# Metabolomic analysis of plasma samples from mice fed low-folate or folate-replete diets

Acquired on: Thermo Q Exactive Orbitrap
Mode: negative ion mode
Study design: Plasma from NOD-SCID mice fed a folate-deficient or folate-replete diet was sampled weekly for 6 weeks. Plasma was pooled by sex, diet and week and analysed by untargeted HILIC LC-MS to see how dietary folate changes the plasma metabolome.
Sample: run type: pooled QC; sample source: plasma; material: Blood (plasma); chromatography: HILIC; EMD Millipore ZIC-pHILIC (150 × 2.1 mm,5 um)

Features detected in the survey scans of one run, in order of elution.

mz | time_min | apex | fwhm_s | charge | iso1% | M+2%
320.093 | 8.65 | 1.1e5 | 13 | - | - | -
275.936 | 8.65 | 7.5e4 | 8 | - | - | -
269.015 | 8.65 | 6.4e4 | 7 | - | - | -
218.811 | 8.65 | 5.5e4 | 11 | - | - | -
361.961 | 8.65 | 5.4e4 | 6 | - | - | -
260.918 | 8.65 | 4.9e4 | 9 | - | - | -
312.129 | 8.65 | 4.7e4 | 8 | - | - | -
145.062 | 8.65 | 4.7e4 | 11 | - | - | -
262.784 | 8.65 | 4.1e4 | 7 | - | - | -
360.012 | 8.67 | 4.7e5 | 10 | - | - | -
438.985 | 8.67 | 2.7e5 | 10 | 1 | 23 | -
362.957 | 8.67 | 1.7e5 | 7 | 1 | 30 | -
287.912 | 8.67 | 1.7e5 | 12 | - | - | -
986.915 | 8.67 | 1.6e5 | 8 | - | - | -
549.057 | 8.67 | 1.4e5 | 14 | 1 | 32 | -
234.922 | 8.67 | 1.3e5 | 12 | - | - | -
152.884 | 8.67 | 1.2e5 | 16 | - | - | -
150.887 | 8.67 | 1.2e5 | 17 | - | - | -
464.982 | 8.67 | 1.1e5 | 7 | - | - | -
247.061 | 8.67 | 1.1e5 | 19 | - | - | -
986.804 | 8.67 | 1.1e5 | 21 | - | - | -
197.958 | 8.67 | 8.8e4 | 12 | - | - | -
252.942 | 8.67 | 8.3e4 | 7 | - | - | -
110.899 | 8.67 | 8.2e4 | 16 | - | - | -
363.972 | 8.67 | 7.7e4 | 19 | - | - | -
290.907 | 8.67 | 6.2e4 | 11 | - | - | -
421.931 | 8.67 | 5.5e4 | 9 | - | - | -
420.647 | 8.67 | 5.5e4 | 21 | - | - | -
330.084 | 8.67 | 5.4e4 | 8 | - | - | -
419.934 | 8.67 | 5.3e4 | 8 | - | - | -
164.840 | 8.67 | 4.2e4 | 8 | - | - | -
144.870 | 8.69 | 2.5e5 | 14 | - | - | -
146.867 | 8.69 | 2.5e5 | 12 | - | - | -
406.903 | 8.69 | 1.5e5 | 7 | - | - | -
275.054 | 8.69 | 1.5e5 | 17 | - | - | -
387.004 | 8.69 | 1.1e5 | 6 | - | - | -
203.104 | 8.69 | 8.8e4 | 14 | - | - | -
323.001 | 8.69 | 8.7e4 | 7 | - | - | -
292.892 | 8.69 | 8.3e4 | 10 | - | - | -
342.132 | 8.69 | 8.0e4 | 15 | - | - | -
223.009 | 8.69 | 7.3e4 | 8 | - | - | -
990.907 | 8.69 | 6.7e4 | 10 | - | - | -
172.073 | 8.69 | 6.7e4 | 13 | - | - | -
236.115 | 8.69 | 5.1e4 | 7 | - | - | -
71.014 | 8.71 | 2.3e5 | 6 | - | - | -
96.922 | 8.71 | 1.9e5 | 16 | - | - | -
265.020 | 8.71 | 1.4e5 | 12 | - | - | -
364.890 | 8.71 | 1.2e5 | 10 | - | - | -
310.903 | 8.71 | 7.7e4 | 12 | - | - | -
994.795 | 8.71 | 6.7e4 | 5 | - | - | -
284.126 | 8.71 | 6.3e4 | 17 | - | - | -
437.989 | 8.71 | 5.9e4 | 10 | - | - | -
463.985 | 8.71 | 5.8e4 | 5 | - | - | -
370.870 | 8.71 | 4.1e4 | 7 | - | - | -
189.089 | 8.73 | 1.9e5 | 8 | - | - | -
792.537 | 8.73 | 1.2e5 | 16 | - | - | -
206.104 | 8.73 | 1.1e5 | 7 | - | - | -
108.902 | 8.73 | 1.1e5 | 16 | - | - | -
986.691 | 8.73 | 1.0e5 | 9 | 3 | 129 | -
346.892 | 8.73 | 9.5e4 | 9 | - | - | -
420.975 | 8.73 | 5.2e4 | 8 | - | - | -
135.045 | 8.73 | 3.8e4 | 12 | - | - | -
286.071 | 8.73 | 3.5e4 | 7 | - | - | -
506.060 | 8.75 | 3.2e5 | 9 | - | - | -
160.062 | 8.75 | 2.9e5 | 10 | - | - | -
285.062 | 8.75 | 2.8e5 | 12 | - | - | -
290.089 | 8.75 | 1.9e5 | 8 | - | - | -
105.019 | 8.75 | 1.4e5 | 8 | - | - | -
285.115 | 8.75 | 1.3e5 | 8 | - | - | -
148.864 | 8.75 | 1.1e5 | 14 | - | - | -
313.057 | 8.75 | 1.0e5 | 10 | - | - | -
215.014 | 8.75 | 9.1e4 | 12 | - | - | -
158.083 | 8.75 | 7.5e4 | 12 | - | - | -
236.078 | 8.75 | 6.8e4 | 8 | - | - | -
187.098 | 8.75 | 6.0e4 | 28 | - | - | -
134.884 | 8.75 | 5.9e4 | 8 | - | - | -
469.087 | 8.75 | 4.9e4 | 7 | - | - | -
83.025 | 8.75 | 4.3e4 | 8 | - | - | -
470.083 | 8.77 | 4.2e5 | 9 | - | - | -
403.083 | 8.77 | 2.9e5 | 9 | - | - | -
233.044 | 8.77 | 1.5e5 | 10 | - | - | -
405.080 | 8.77 | 8.9e4 | 9 | - | - | -
370.988 | 8.77 | 6.8e4 | 10 | - | - | -
112.041 | 8.77 | 6.0e4 | 49 | - | - | -
308.099 | 8.79 | 4.6e5 | 9 | 1 | 14 | -
71.014 | 8.79 | 4.2e5 | 6 | - | - | -
117.020 | 8.79 | 2.4e5 | 17 | - | - | -
275.000 | 8.79 | 1.8e5 | 38 | - | - | -
176.826 | 8.79 | 1.7e5 | 9 | - | - | -
157.051 | 8.79 | 1.3e5 | 12 | - | - | -
116.035 | 8.79 | 1.2e5 | 12 | - | - | -
88.004 | 8.79 | 9.9e4 | 21 | - | - | -
216.946 | 8.79 | 8.3e4 | 9 | - | - | -
202.073 | 8.79 | 6.9e4 | 10 | - | - | -
793.539 | 8.79 | 5.9e4 | 19 | - | - | -
425.065 | 8.80 | 3.4e5 | 10 | 1 | 28 | 31
134.895 | 8.80 | 3.3e5 | 13 | - | - | -
379.070 | 8.80 | 2.7e5 | 20 | - | - | -
173.829 | 8.80 | 1.9e5 | 5 | - | - | -
211.974 | 8.80 | 1.0e5 | 7 | - | - | -
